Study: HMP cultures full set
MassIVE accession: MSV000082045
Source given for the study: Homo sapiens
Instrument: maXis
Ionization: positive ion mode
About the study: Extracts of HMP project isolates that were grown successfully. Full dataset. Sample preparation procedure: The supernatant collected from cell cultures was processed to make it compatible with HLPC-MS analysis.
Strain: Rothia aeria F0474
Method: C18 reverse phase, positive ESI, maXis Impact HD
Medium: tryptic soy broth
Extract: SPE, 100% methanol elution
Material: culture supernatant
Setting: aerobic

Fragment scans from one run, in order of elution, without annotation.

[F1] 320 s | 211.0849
m/z  I(rel)
86.066  32
97.038  4
98.023  4
102.907  4
114.057  8
128.938  2
140.082  3
141.059  2
148.898  3
154.025  5
154.942  3
155.037  4
155.106  3
162.047  5
166.086  2
167.067  4
169.034  6
183.096  6
187.065  3
192.970  2
211.085  100

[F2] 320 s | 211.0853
m/z  I(rel)
84.930  6
86.066  22
98.036  3
114.054  4
130.965  5
138.091  14
146.947  5
154.027  5
155.108  3
166.969  6
168.088  4
169.008  8
170.143  8
183.093  4
192.997  3
199.921  6
211.085  100

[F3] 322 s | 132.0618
m/z  I(rel)
86.066  100
87.070  7
96.981  10
98.944  5
109.987  7
110.988  11
115.928  6
132.062  14

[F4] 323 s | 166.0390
m/z  I(rel)
84.930  100
93.044  11
98.953  14
120.044  97
120.946  10
129.892  6
130.997  13
143.952  16
166.038  20

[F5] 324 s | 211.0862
m/z  I(rel)
86.068  22
114.058  4
115.967  4
138.085  3
146.950  6
151.981  8
153.047  5
155.109  10
165.043  4
165.905  4
169.027  5
174.050  6
182.139  6
183.098  4
184.091  6
185.107  8
211.087  100

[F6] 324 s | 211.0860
m/z  I(rel)
86.067  12
98.027  10
99.032  6
105.034  4
142.927  3
149.024  4
154.028  7
165.087  4
168.089  5
169.021  4
176.072  4
211.085  100

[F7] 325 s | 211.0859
m/z  I(rel)
86.067  17
98.028  24
124.011  4
136.073  3
140.103  5
143.958  8
154.029  5
167.116  4
191.995  3
204.939  3
206.037  4
209.067  6
211.085  100

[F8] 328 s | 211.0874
m/z  I(rel)
86.067  20
98.027  4
108.885  7
110.038  5
138.094  7
154.025  3
155.112  6
185.055  5
194.067  7
194.136  5
195.071  5
211.087  100

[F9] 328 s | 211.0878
m/z  I(rel)
86.068  22
137.030  5
138.052  7
138.091  4
139.090  5
141.061  7
152.043  4
152.067  7
165.020  3
168.024  3
183.098  6
189.071  8
191.033  8
211.088  100

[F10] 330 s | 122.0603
m/z  I(rel)
79.035  10
105.038  100
106.043  11
107.989  4
119.012  10
122.061  51

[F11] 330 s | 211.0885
m/z  I(rel)
84.017  18
86.067  66
90.963  4
98.028  36
125.035  8
138.080  9
139.053  11
154.029  16
176.078  5
183.101  13
194.066  7
195.024  7
211.089  100

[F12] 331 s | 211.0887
m/z  I(rel)
81.020  2
86.067  17
114.058  8
125.949  3
126.011  2
138.091  3
143.955  4
147.945  4
151.933  4
166.034  3
183.100  13
192.933  4
195.047  3
211.089  100
